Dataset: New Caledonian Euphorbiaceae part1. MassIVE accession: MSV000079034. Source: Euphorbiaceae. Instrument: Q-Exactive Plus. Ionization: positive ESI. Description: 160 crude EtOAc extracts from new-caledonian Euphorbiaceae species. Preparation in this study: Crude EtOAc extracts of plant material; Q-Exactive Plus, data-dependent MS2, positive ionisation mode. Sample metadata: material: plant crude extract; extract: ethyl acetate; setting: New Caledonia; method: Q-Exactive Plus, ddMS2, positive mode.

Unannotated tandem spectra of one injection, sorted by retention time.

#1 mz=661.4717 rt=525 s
{"mz_array": [57.071, 67.055, 81.071, 95.087, 109.102, 173.119, 195.101, 405.228, 489.360, 661.471], "intensity_array": [19, 39, 23, 24, 100, 21, 49, 70, 70, 49]}

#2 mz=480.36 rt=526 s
{"mz_array": [69.071, 81.071, 89.061, 93.071, 95.087, 107.087, 109.102, 121.103, 135.118, 480.357], "intensity_array": [2, 3, 5, 2, 6, 3, 2, 3, 2, 100]}

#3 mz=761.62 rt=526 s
{"mz_array": [58.066, 81.071, 144.103, 162.114, 236.151, 237.155, 480.373, 481.376, 498.384, 499.387], "intensity_array": [9, 3, 17, 5, 100, 14, 18, 9, 33, 17]}

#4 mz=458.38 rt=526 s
{"mz_array": [81.071, 95.087, 105.071, 107.087, 109.102, 119.087, 121.102, 133.102, 161.134, 189.165], "intensity_array": [99, 96, 37, 36, 47, 100, 27, 31, 53, 72]}

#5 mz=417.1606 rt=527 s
{"mz_array": [64.094, 81.071, 98.098, 133.103, 150.069, 151.077, 152.080, 182.156, 236.012, 417.160], "intensity_array": [5, 2, 22, 1, 2, 5, 1, 10, 4, 100]}

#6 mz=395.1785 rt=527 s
{"mz_array": [98.098, 99.101, 182.155, 311.120, 312.122], "intensity_array": [100, 4, 16, 50, 6]}

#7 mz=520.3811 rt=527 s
{"mz_array": [81.070, 95.086, 109.102, 311.295, 479.350, 480.353, 481.357], "intensity_array": [5, 3, 3, 9, 100, 67, 11]}

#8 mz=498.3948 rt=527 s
{"mz_array": [93.070, 95.086, 107.086, 110.097, 119.086, 121.101, 133.101, 147.117, 161.132, 498.395], "intensity_array": [18, 18, 22, 100, 14, 22, 16, 22, 14, 37]}

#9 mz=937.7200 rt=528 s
{"mz_array": [479.349, 480.352, 481.356], "intensity_array": [80, 100, 27]}

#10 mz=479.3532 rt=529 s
{"mz_array": [63.930, 63.934, 63.994, 87.115, 192.109, 222.284, 479.351], "intensity_array": [3, 22, 1, 1, 1, 1, 100]}

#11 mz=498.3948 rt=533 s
{"mz_array": [95.086, 107.086, 109.101, 110.097, 119.086, 121.101, 133.101, 147.117, 161.132, 498.394], "intensity_array": [50, 64, 46, 67, 39, 77, 58, 70, 49, 100]}

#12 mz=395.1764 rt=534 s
{"mz_array": [57.071, 98.097, 99.100, 182.155, 311.118, 312.121, 395.176], "intensity_array": [3, 100, 3, 16, 52, 7, 3]}

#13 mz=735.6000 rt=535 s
{"mz_array": [58.066, 144.102, 236.149, 237.153, 456.369, 457.372, 474.379, 475.383, 478.353, 496.364], "intensity_array": [9, 18, 100, 14, 14, 7, 27, 13, 5, 9]}

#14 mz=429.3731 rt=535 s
{"mz_array": [57.071, 71.086, 85.102, 95.086, 149.096, 163.112, 165.091, 177.091, 191.107, 205.122], "intensity_array": [21, 15, 9, 9, 11, 14, 100, 13, 14, 13]}

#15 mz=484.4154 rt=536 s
{"mz_array": [69.070, 81.070, 93.070, 95.086, 105.070, 107.086, 109.101, 110.097, 121.101, 178.159], "intensity_array": [81, 100, 54, 63, 28, 42, 37, 97, 36, 24]}

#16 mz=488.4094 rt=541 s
{"mz_array": [57.071, 71.086, 81.070, 85.102, 149.096, 165.091, 166.094, 177.091, 191.106, 205.122], "intensity_array": [12, 12, 5, 7, 7, 100, 7, 12, 6, 6]}

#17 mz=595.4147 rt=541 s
{"mz_array": [93.070, 105.070, 107.086, 119.086, 121.101, 131.086, 133.101, 145.101, 157.101, 173.133], "intensity_array": [55, 56, 61, 100, 62, 59, 43, 68, 46, 51]}

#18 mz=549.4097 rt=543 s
{"mz_array": [81.070, 93.070, 105.070, 107.086, 119.086, 121.101, 131.086, 133.101, 145.101, 157.101], "intensity_array": [42, 62, 65, 59, 100, 98, 49, 49, 76, 48]}

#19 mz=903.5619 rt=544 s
{"mz_array": [494.269, 503.245, 507.238, 521.255, 546.222, 565.245, 566.249, 580.267, 581.276, 582.279], "intensity_array": [16, 31, 11, 24, 14, 36, 10, 10, 100, 24]}

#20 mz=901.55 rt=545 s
{"mz_array": [499.213, 501.232, 517.224, 527.208, 529.224, 545.219, 546.221, 573.214, 574.217, 605.239], "intensity_array": [20, 16, 19, 18, 20, 100, 28, 57, 17, 23]}

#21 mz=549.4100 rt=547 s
{"mz_array": [81.070, 93.070, 105.070, 107.086, 119.086, 121.101, 131.086, 133.101, 145.101, 157.101], "intensity_array": [31, 34, 45, 32, 54, 100, 25, 35, 41, 25]}

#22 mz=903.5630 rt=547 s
{"mz_array": [494.268, 503.244, 504.249, 507.239, 521.255, 565.244, 566.248, 580.267, 581.276, 582.279], "intensity_array": [15, 32, 8, 13, 21, 31, 8, 8, 100, 26]}

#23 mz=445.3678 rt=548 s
{"mz_array": [57.071, 69.070, 71.086, 81.070, 83.086, 95.086, 97.102, 139.075, 151.075, 165.091], "intensity_array": [57, 88, 37, 49, 69, 48, 42, 100, 32, 52]}

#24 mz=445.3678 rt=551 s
{"mz_array": [57.071, 69.070, 71.086, 81.070, 83.086, 97.102, 139.075, 151.075, 165.091, 203.106], "intensity_array": [61, 92, 47, 47, 60, 46, 56, 64, 100, 66]}

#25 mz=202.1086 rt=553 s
{"mz_array": [79.029, 93.045, 120.056, 145.101, 161.082, 162.086, 179.092, 202.109], "intensity_array": [4, 4, 14, 3, 100, 6, 5, 12]}

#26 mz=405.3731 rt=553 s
{"mz_array": [57.071, 71.086, 93.070, 95.086, 111.081, 139.075, 153.091, 167.107, 195.138, 405.373], "intensity_array": [31, 30, 62, 52, 46, 100, 56, 49, 30, 36]}

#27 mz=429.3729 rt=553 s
{"mz_array": [57.071, 71.086, 85.102, 95.086, 149.096, 163.112, 165.091, 177.091, 191.106, 205.122], "intensity_array": [19, 15, 8, 7, 10, 16, 100, 13, 14, 12]}

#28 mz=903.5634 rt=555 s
{"mz_array": [503.244, 504.250, 521.255, 537.250, 538.257, 539.260, 547.233, 565.244, 566.247, 607.254], "intensity_array": [65, 15, 37, 74, 100, 19, 20, 65, 18, 16]}

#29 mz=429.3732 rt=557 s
{"mz_array": [57.071, 71.086, 85.102, 149.096, 163.112, 164.083, 165.091, 177.091, 191.106, 205.122], "intensity_array": [17, 14, 9, 9, 15, 8, 100, 11, 12, 15]}

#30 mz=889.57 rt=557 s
{"mz_array": [486.240, 504.248, 516.247, 531.239, 532.242, 533.246, 550.252, 559.233, 560.237, 592.263], "intensity_array": [25, 32, 34, 57, 100, 31, 25, 28, 53, 34]}

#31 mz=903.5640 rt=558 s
{"mz_array": [493.263, 503.244, 504.248, 521.255, 537.250, 538.257, 539.261, 547.234, 565.245, 566.248], "intensity_array": [16, 67, 18, 39, 75, 100, 18, 22, 64, 20]}

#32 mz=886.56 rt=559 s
{"mz_array": [475.210, 485.234, 503.244, 515.244, 521.260, 531.239, 549.250, 559.234, 591.260, 609.271], "intensity_array": [10, 22, 33, 32, 12, 100, 25, 52, 33, 13]}

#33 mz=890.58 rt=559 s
{"mz_array": [504.248, 505.253, 516.248, 517.251, 531.239, 532.243, 533.246, 560.237, 561.241, 593.267], "intensity_array": [34, 31, 38, 32, 31, 100, 94, 51, 53, 30]}

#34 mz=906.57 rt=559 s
{"mz_array": [504.248, 505.251, 522.258, 523.263, 538.255, 539.259, 540.263, 566.248, 567.254, 627.280], "intensity_array": [50, 42, 29, 25, 66, 100, 63, 43, 62, 28]}

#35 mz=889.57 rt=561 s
{"mz_array": [486.240, 504.248, 516.248, 531.240, 532.243, 533.246, 550.253, 559.234, 560.237, 592.264], "intensity_array": [23, 33, 33, 54, 100, 32, 28, 25, 53, 33]}

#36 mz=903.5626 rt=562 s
{"mz_array": [503.245, 504.249, 521.255, 537.250, 538.257, 539.261, 547.234, 565.245, 566.249, 607.254], "intensity_array": [75, 20, 37, 71, 100, 20, 25, 75, 24, 15]}

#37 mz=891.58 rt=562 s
{"mz_array": [505.251, 517.251, 532.243, 533.246, 534.249, 551.257, 560.237, 561.240, 562.243, 593.266], "intensity_array": [33, 32, 65, 100, 64, 30, 30, 51, 40, 32]}

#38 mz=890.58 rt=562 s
{"mz_array": [504.248, 505.252, 516.248, 517.252, 531.240, 532.243, 533.246, 560.238, 561.241, 593.267], "intensity_array": [35, 30, 36, 31, 35, 97, 100, 54, 54, 32]}

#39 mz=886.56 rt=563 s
{"mz_array": [475.211, 485.234, 503.245, 515.245, 521.260, 531.240, 549.250, 559.235, 591.261, 609.271], "intensity_array": [10, 22, 35, 32, 11, 100, 24, 54, 34, 13]}

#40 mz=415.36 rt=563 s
{"mz_array": [57.071, 71.086, 149.096, 150.068, 151.076, 152.083, 163.076, 177.091, 191.107, 205.123], "intensity_array": [7, 5, 5, 35, 100, 6, 5, 14, 29, 5]}

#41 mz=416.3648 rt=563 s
{"mz_array": [57.071, 71.086, 149.096, 150.068, 151.076, 152.080, 163.076, 177.091, 191.107, 416.366], "intensity_array": [5, 4, 3, 46, 100, 10, 5, 10, 33, 13]}

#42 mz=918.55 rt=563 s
{"mz_array": [267.149, 503.251, 519.246, 535.237, 547.236, 551.269, 552.274, 563.230, 607.255, 641.261], "intensity_array": [35, 42, 41, 53, 75, 100, 79, 41, 45, 39]}

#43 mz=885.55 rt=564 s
{"mz_array": [475.210, 501.228, 503.244, 531.239, 547.234, 548.240, 549.249, 559.234, 579.260, 607.255], "intensity_array": [14, 20, 85, 40, 100, 17, 24, 20, 30, 34]}

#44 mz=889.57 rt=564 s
{"mz_array": [486.238, 504.247, 516.247, 531.239, 532.242, 533.245, 550.252, 559.233, 560.236, 592.262], "intensity_array": [23, 33, 35, 54, 100, 30, 26, 25, 48, 32]}

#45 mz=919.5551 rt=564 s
{"mz_array": [267.149, 503.250, 535.235, 547.234, 548.241, 563.228, 579.262, 607.255, 613.265, 641.259], "intensity_array": [34, 53, 38, 100, 34, 57, 38, 73, 47, 56]}

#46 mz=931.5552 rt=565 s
{"mz_array": [501.228, 503.246, 519.240, 531.240, 537.251, 547.233, 548.237, 575.228, 607.254, 635.249], "intensity_array": [25, 48, 17, 23, 18, 100, 30, 39, 46, 22]}

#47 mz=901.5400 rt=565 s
{"mz_array": [491.201, 501.231, 503.249, 517.224, 519.239, 529.224, 537.254, 563.228, 564.236, 565.244], "intensity_array": [40, 29, 76, 23, 54, 23, 25, 28, 22, 100]}

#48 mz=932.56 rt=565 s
{"mz_array": [501.229, 503.247, 504.248, 531.240, 547.233, 548.237, 575.228, 576.231, 607.253, 608.256], "intensity_array": [25, 47, 25, 25, 100, 69, 33, 19, 37, 24]}

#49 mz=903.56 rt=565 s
{"mz_array": [503.245, 504.249, 519.239, 521.255, 537.250, 538.257, 539.260, 547.233, 565.244, 566.247], "intensity_array": [78, 23, 18, 40, 68, 100, 21, 33, 90, 31]}

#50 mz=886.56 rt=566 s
{"mz_array": [485.234, 503.244, 515.244, 521.260, 531.240, 547.234, 549.250, 559.234, 591.260, 609.271], "intensity_array": [22, 38, 32, 11, 100, 14, 26, 53, 34, 13]}

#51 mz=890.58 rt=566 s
{"mz_array": [504.248, 505.251, 516.247, 517.251, 531.239, 532.242, 533.246, 560.237, 561.240, 593.266], "intensity_array": [33, 30, 38, 31, 34, 100, 97, 48, 54, 33]}

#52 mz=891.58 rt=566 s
{"mz_array": [505.251, 516.247, 517.251, 532.243, 533.245, 534.249, 560.237, 561.240, 562.243, 593.267], "intensity_array": [33, 33, 35, 68, 100, 69, 34, 56, 41, 32]}

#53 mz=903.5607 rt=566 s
{"mz_array": [503.245, 504.249, 521.256, 537.251, 538.257, 539.261, 547.234, 548.238, 565.245, 566.249], "intensity_array": [65, 41, 36, 62, 100, 43, 26, 18, 64, 45]}

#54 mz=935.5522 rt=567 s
{"mz_array": [491.203, 492.212, 493.225, 519.240, 551.230, 563.230, 564.237, 565.245, 566.251, 623.250], "intensity_array": [40, 25, 23, 54, 29, 26, 26, 100, 22, 35]}

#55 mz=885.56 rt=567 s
{"mz_array": [475.210, 501.229, 503.244, 531.239, 547.234, 548.241, 549.250, 559.234, 579.260, 607.255], "intensity_array": [13, 20, 83, 27, 100, 16, 21, 13, 29, 35]}

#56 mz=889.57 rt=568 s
{"mz_array": [486.241, 504.248, 516.248, 531.240, 532.243, 533.246, 550.254, 559.235, 560.238, 592.264], "intensity_array": [25, 34, 34, 58, 100, 31, 27, 27, 53, 33]}

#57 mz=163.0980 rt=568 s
{"mz_array": [54.035, 80.038, 81.045, 95.061, 97.077, 121.064, 122.072, 136.087, 140.082, 163.098], "intensity_array": [87, 6, 60, 11, 6, 8, 100, 60, 7, 85]}

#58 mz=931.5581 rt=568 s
{"mz_array": [501.231, 503.248, 531.240, 537.252, 547.235, 548.239, 557.220, 575.230, 607.256, 635.251], "intensity_array": [23, 38, 25, 17, 100, 28, 15, 43, 44, 27]}

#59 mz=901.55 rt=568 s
{"mz_array": [491.203, 501.232, 503.241, 517.226, 519.241, 529.223, 563.229, 564.237, 565.246, 623.251], "intensity_array": [52, 36, 45, 31, 70, 35, 37, 25, 100, 25]}

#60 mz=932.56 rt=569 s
{"mz_array": [501.230, 503.250, 504.251, 531.241, 547.235, 548.240, 575.230, 576.234, 607.255, 608.260], "intensity_array": [26, 36, 22, 25, 100, 60, 40, 22, 37, 25]}

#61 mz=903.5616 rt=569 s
{"mz_array": [492.210, 503.246, 519.240, 521.258, 537.252, 538.258, 547.235, 565.246, 566.248, 607.254], "intensity_array": [26, 80, 42, 34, 70, 92, 38, 100, 44, 25]}

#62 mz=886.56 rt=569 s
{"mz_array": [475.210, 485.234, 503.245, 515.245, 521.260, 531.240, 549.250, 559.234, 591.261, 609.271], "intensity_array": [10, 23, 36, 33, 12, 100, 25, 53, 35, 13]}

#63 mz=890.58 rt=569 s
{"mz_array": [504.248, 516.248, 517.251, 531.240, 532.243, 533.246, 560.238, 561.241, 592.264, 593.267], "intensity_array": [36, 37, 33, 36, 100, 98, 52, 54, 30, 34]}

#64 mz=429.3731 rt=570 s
{"mz_array": [57.070, 71.085, 85.102, 149.096, 163.112, 165.091, 166.094, 177.091, 191.107, 205.122], "intensity_array": [17, 15, 9, 12, 18, 100, 7, 15, 14, 13]}

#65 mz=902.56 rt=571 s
{"mz_array": [491.203, 492.211, 501.232, 503.248, 519.240, 521.261, 537.252, 538.258, 547.235, 565.245], "intensity_array": [35, 23, 25, 67, 52, 23, 55, 51, 36, 100]}

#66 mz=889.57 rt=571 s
{"mz_array": [486.241, 504.249, 516.248, 531.240, 532.244, 533.247, 550.254, 559.235, 560.238, 592.265], "intensity_array": [23, 35, 32, 56, 100, 33, 24, 28, 52, 32]}

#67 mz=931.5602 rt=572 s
{"mz_array": [501.229, 503.250, 519.243, 531.240, 537.253, 547.235, 548.238, 575.229, 607.255, 635.251], "intensity_array": [27, 26, 16, 23, 16, 100, 30, 45, 45, 27]}

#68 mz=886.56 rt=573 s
{"mz_array": [475.210, 485.234, 503.245, 515.244, 521.259, 531.239, 549.250, 559.234, 591.260, 609.271], "intensity_array": [10, 23, 33, 32, 11, 100, 25, 52, 34, 13]}

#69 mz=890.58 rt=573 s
{"mz_array": [504.247, 516.247, 517.251, 531.239, 532.243, 533.246, 550.253, 560.237, 561.240, 593.266], "intensity_array": [36, 37, 33, 36, 100, 95, 30, 50, 55, 32]}

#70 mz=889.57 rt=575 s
{"mz_array": [486.238, 504.246, 516.246, 531.237, 532.240, 533.243, 550.251, 559.231, 560.234, 592.261], "intensity_array": [24, 32, 34, 52, 100, 32, 25, 27, 52, 29]}

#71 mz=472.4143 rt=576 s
{"mz_array": [57.071, 64.049, 69.071, 71.086, 83.086, 149.096, 164.107, 165.091, 194.118, 206.118], "intensity_array": [25, 16, 17, 23, 13, 18, 41, 100, 73, 71]}

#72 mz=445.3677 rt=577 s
{"mz_array": [57.070, 69.070, 71.086, 81.070, 83.086, 85.101, 97.101, 137.059, 139.075, 151.075], "intensity_array": [99, 100, 76, 43, 72, 43, 56, 97, 81, 48]}

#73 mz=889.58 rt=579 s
{"mz_array": [486.239, 504.248, 516.247, 531.239, 532.242, 533.245, 550.252, 559.234, 560.237, 592.263], "intensity_array": [23, 30, 31, 48, 100, 28, 25, 22, 47, 34]}

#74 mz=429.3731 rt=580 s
{"mz_array": [57.071, 71.086, 85.102, 149.096, 163.112, 164.083, 165.091, 177.091, 191.106, 205.122], "intensity_array": [17, 12, 6, 10, 14, 10, 100, 12, 11, 13]}

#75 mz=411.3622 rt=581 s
{"mz_array": [69.070, 71.086, 81.070, 83.086, 95.086, 135.117, 161.096, 163.148, 175.112, 411.362], "intensity_array": [26, 27, 59, 25, 35, 27, 29, 26, 29, 100]}

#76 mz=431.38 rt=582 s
{"mz_array": [57.071, 71.086, 163.112, 164.083, 165.091, 166.094, 167.070, 177.091, 205.122, 431.384], "intensity_array": [9, 7, 5, 38, 100, 31, 5, 5, 12, 5]}

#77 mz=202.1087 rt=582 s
{"mz_array": [79.030, 93.045, 119.061, 120.056, 121.064, 161.082, 162.086, 179.093, 202.109], "intensity_array": [5, 5, 4, 16, 3, 100, 7, 5, 11]}

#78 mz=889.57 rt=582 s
{"mz_array": [503.243, 504.248, 516.248, 531.239, 532.242, 533.245, 550.253, 559.233, 560.237, 592.263], "intensity_array": [26, 33, 36, 51, 100, 31, 32, 28, 52, 33]}

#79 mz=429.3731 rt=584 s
{"mz_array": [57.071, 71.086, 85.102, 149.096, 163.112, 164.083, 165.091, 177.091, 191.106, 205.122], "intensity_array": [17, 12, 7, 8, 15, 12, 100, 12, 12, 12]}

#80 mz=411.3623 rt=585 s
{"mz_array": [55.055, 57.071, 69.070, 71.086, 81.070, 83.086, 97.065, 97.102, 109.065, 411.362], "intensity_array": [26, 17, 36, 11, 19, 100, 44, 13, 35, 19]}

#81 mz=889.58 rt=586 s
{"mz_array": [504.248, 516.247, 531.239, 532.243, 533.245, 549.248, 550.253, 560.237, 592.263, 610.274], "intensity_array": [53, 34, 49, 100, 35, 37, 57, 56, 48, 41]}

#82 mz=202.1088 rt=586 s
{"mz_array": [79.030, 93.045, 119.060, 120.056, 134.071, 159.116, 161.082, 162.086, 179.093, 202.109], "intensity_array": [5, 6, 4, 15, 4, 3, 100, 6, 6, 13]}

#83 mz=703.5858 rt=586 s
{"mz_array": [81.070, 89.060, 93.070, 95.086, 109.101, 119.086, 121.101, 123.117, 207.185, 421.330], "intensity_array": [84, 91, 56, 100, 50, 52, 48, 84, 51, 62]}

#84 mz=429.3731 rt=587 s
{"mz_array": [57.071, 71.086, 85.102, 149.096, 163.112, 164.083, 165.091, 177.091, 191.106, 205.122], "intensity_array": [15, 12, 8, 9, 13, 13, 100, 12, 12, 14]}

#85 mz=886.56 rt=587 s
{"mz_array": [475.211, 503.244, 515.244, 521.260, 531.239, 548.240, 549.249, 559.234, 591.260, 609.270], "intensity_array": [25, 78, 33, 31, 100, 23, 78, 56, 59, 73]}

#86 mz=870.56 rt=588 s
{"mz_array": [459.217, 460.224, 461.232, 492.252, 519.238, 531.239, 532.245, 533.255, 592.268, 593.275], "intensity_array": [14, 6, 3, 4, 7, 4, 4, 100, 36, 99]}

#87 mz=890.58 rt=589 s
{"mz_array": [504.246, 505.250, 532.242, 533.245, 550.251, 551.256, 561.239, 593.265, 610.272, 611.276], "intensity_array": [79, 68, 91, 94, 88, 100, 58, 63, 72, 87]}

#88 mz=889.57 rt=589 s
{"mz_array": [503.244, 504.248, 531.239, 532.243, 549.248, 550.253, 551.258, 560.237, 592.264, 610.274], "intensity_array": [54, 77, 53, 100, 63, 99, 50, 61, 62, 81]}

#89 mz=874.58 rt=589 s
{"mz_array": [460.222, 461.226, 533.254, 534.258, 535.261, 536.264, 593.273, 594.278, 595.282, 596.285], "intensity_array": [13, 13, 28, 91, 82, 20, 43, 100, 98, 26]}

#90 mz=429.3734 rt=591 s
{"mz_array": [57.071, 71.086, 149.096, 163.112, 164.083, 165.091, 166.094, 177.091, 191.107, 205.123], "intensity_array": [14, 13, 9, 13, 13, 100, 7, 12, 12, 14]}

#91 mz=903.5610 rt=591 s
{"mz_array": [519.241, 520.244, 531.240, 532.243, 533.257, 537.251, 547.234, 565.243, 566.248, 592.268], "intensity_array": [100, 84, 80, 57, 67, 74, 64, 77, 80, 87]}

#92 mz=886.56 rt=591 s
{"mz_array": [475.212, 503.244, 515.245, 521.259, 531.239, 548.241, 549.250, 559.234, 591.260, 609.271], "intensity_array": [30, 92, 32, 42, 98, 30, 100, 61, 69, 93]}

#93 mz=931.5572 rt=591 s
{"mz_array": [503.247, 519.242, 537.251, 547.234, 548.239, 565.246, 575.230, 593.239, 607.254, 625.266], "intensity_array": [47, 27, 36, 100, 28, 41, 31, 25, 58, 29]}

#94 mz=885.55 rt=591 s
{"mz_array": [475.210, 501.230, 503.245, 521.260, 531.240, 547.234, 548.240, 549.250, 579.262, 607.255], "intensity_array": [18, 20, 79, 17, 17, 100, 21, 38, 24, 36]}

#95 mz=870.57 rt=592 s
{"mz_array": [459.218, 460.224, 461.232, 492.252, 519.239, 531.240, 532.245, 533.255, 592.268, 593.276], "intensity_array": [16, 7, 3, 4, 8, 6, 5, 100, 36, 98]}

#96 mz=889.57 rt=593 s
{"mz_array": [503.244, 504.248, 531.239, 532.242, 549.248, 550.253, 551.258, 560.237, 592.264, 610.273], "intensity_array": [50, 71, 53, 91, 60, 100, 43, 53, 60, 83]}

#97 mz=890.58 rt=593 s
{"mz_array": [504.248, 505.252, 532.243, 533.246, 550.253, 551.257, 561.241, 593.266, 610.273, 611.277], "intensity_array": [72, 68, 83, 82, 100, 98, 52, 63, 67, 80]}

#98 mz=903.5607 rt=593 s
{"mz_array": [459.217, 519.240, 520.244, 531.240, 533.258, 537.254, 547.235, 565.244, 566.248, 592.268], "intensity_array": [43, 100, 53, 60, 54, 50, 47, 91, 44, 69]}

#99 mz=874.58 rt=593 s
{"mz_array": [460.222, 461.226, 533.255, 534.258, 535.261, 536.264, 593.273, 594.278, 595.282, 596.285], "intensity_array": [13, 15, 30, 88, 85, 19, 41, 100, 96, 26]}

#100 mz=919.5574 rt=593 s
{"mz_array": [475.212, 535.234, 547.234, 548.240, 549.251, 579.264, 581.239, 607.256, 608.263, 641.260], "intensity_array": [42, 52, 64, 29, 73, 32, 26, 69, 100, 26]}

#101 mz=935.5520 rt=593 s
{"mz_array": [491.203, 492.212, 503.240, 519.242, 551.229, 563.229, 564.236, 565.245, 566.249, 623.249], "intensity_array": [49, 28, 26, 54, 36, 26, 25, 100, 30, 39]}

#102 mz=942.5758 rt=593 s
{"mz_array": [459.218, 519.243, 531.240, 533.258, 535.234, 547.235, 579.221, 592.269, 607.255, 608.264], "intensity_array": [83, 92, 98, 89, 58, 85, 70, 100, 59, 97]}

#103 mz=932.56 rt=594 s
{"mz_array": [503.247, 504.251, 537.252, 547.234, 548.238, 565.245, 575.230, 607.254, 608.258, 625.265], "intensity_array": [50, 35, 39, 100, 62, 47, 35, 46, 31, 29]}

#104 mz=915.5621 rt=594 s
{"mz_array": [531.240, 532.244, 549.250, 550.253, 577.245, 591.261, 592.265, 608.263, 609.271, 637.265], "intensity_array": [100, 32, 86, 21, 87, 63, 24, 30, 68, 30]}

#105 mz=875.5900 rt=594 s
{"mz_array": [461.226, 533.254, 534.258, 535.261, 536.264, 593.274, 594.277, 595.281, 596.285, 597.295], "intensity_array": [13, 14, 52, 87, 60, 18, 60, 100, 71, 12]}

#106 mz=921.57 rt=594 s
{"mz_array": [476.216, 535.234, 536.239, 547.234, 548.238, 549.248, 550.254, 608.261, 609.265, 610.269], "intensity_array": [40, 39, 46, 38, 53, 64, 71, 100, 94, 35]}

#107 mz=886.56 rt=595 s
{"mz_array": [475.212, 503.245, 515.245, 521.259, 531.239, 548.241, 549.250, 559.234, 591.260, 609.271], "intensity_array": [33, 90, 32, 42, 98, 31, 100, 60, 69, 90]}

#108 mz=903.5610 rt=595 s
{"mz_array": [459.219, 519.241, 520.244, 531.240, 533.257, 537.253, 565.243, 566.248, 592.268, 593.271], "intensity_array": [64, 100, 79, 82, 76, 58, 78, 61, 88, 56]}

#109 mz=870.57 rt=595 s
{"mz_array": [459.218, 460.224, 461.233, 492.252, 519.239, 531.240, 532.245, 533.255, 592.268, 593.276], "intensity_array": [18, 8, 4, 5, 9, 8, 5, 100, 36, 94]}

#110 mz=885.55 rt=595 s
{"mz_array": [475.210, 501.229, 503.245, 521.260, 531.239, 547.234, 548.240, 549.250, 579.261, 607.255], "intensity_array": [18, 20, 79, 17, 19, 100, 23, 39, 25, 37]}

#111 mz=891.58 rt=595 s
{"mz_array": [504.248, 505.251, 532.242, 533.246, 534.249, 550.252, 551.256, 552.259, 611.276, 612.279], "intensity_array": [61, 85, 60, 98, 61, 67, 100, 78, 87, 68]}

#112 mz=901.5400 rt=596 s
{"mz_array": [491.199, 499.214, 501.233, 519.240, 529.224, 535.240, 563.230, 565.245, 595.257, 623.250], "intensity_array": [58, 48, 49, 100, 74, 48, 70, 100, 44, 66]}

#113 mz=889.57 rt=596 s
{"mz_array": [503.244, 504.248, 531.240, 532.243, 549.248, 550.253, 551.258, 560.237, 592.264, 610.274], "intensity_array": [52, 81, 48, 90, 64, 100, 49, 60, 60, 82]}

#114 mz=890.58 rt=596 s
{"mz_array": [504.248, 505.252, 532.242, 533.246, 550.252, 551.257, 560.237, 593.267, 610.274, 611.277], "intensity_array": [79, 70, 87, 84, 100, 98, 52, 59, 72, 84]}

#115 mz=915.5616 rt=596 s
{"mz_array": [531.239, 532.243, 549.250, 550.253, 577.245, 578.248, 591.260, 592.264, 609.270, 610.274], "intensity_array": [83, 53, 100, 58, 84, 49, 48, 38, 78, 39]}

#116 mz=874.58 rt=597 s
{"mz_array": [460.222, 461.227, 533.256, 534.259, 535.262, 536.265, 593.275, 594.279, 595.283, 596.286], "intensity_array": [13, 13, 30, 88, 83, 19, 42, 100, 98, 25]}

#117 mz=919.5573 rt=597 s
{"mz_array": [475.213, 519.245, 535.236, 547.236, 548.243, 549.252, 581.241, 607.257, 608.264, 641.262], "intensity_array": [38, 25, 47, 64, 32, 69, 28, 72, 100, 28]}

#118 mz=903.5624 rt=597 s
{"mz_array": [459.219, 519.241, 520.247, 531.241, 533.258, 537.255, 547.234, 565.246, 566.248, 592.269], "intensity_array": [43, 100, 47, 73, 62, 51, 46, 97, 42, 73]}
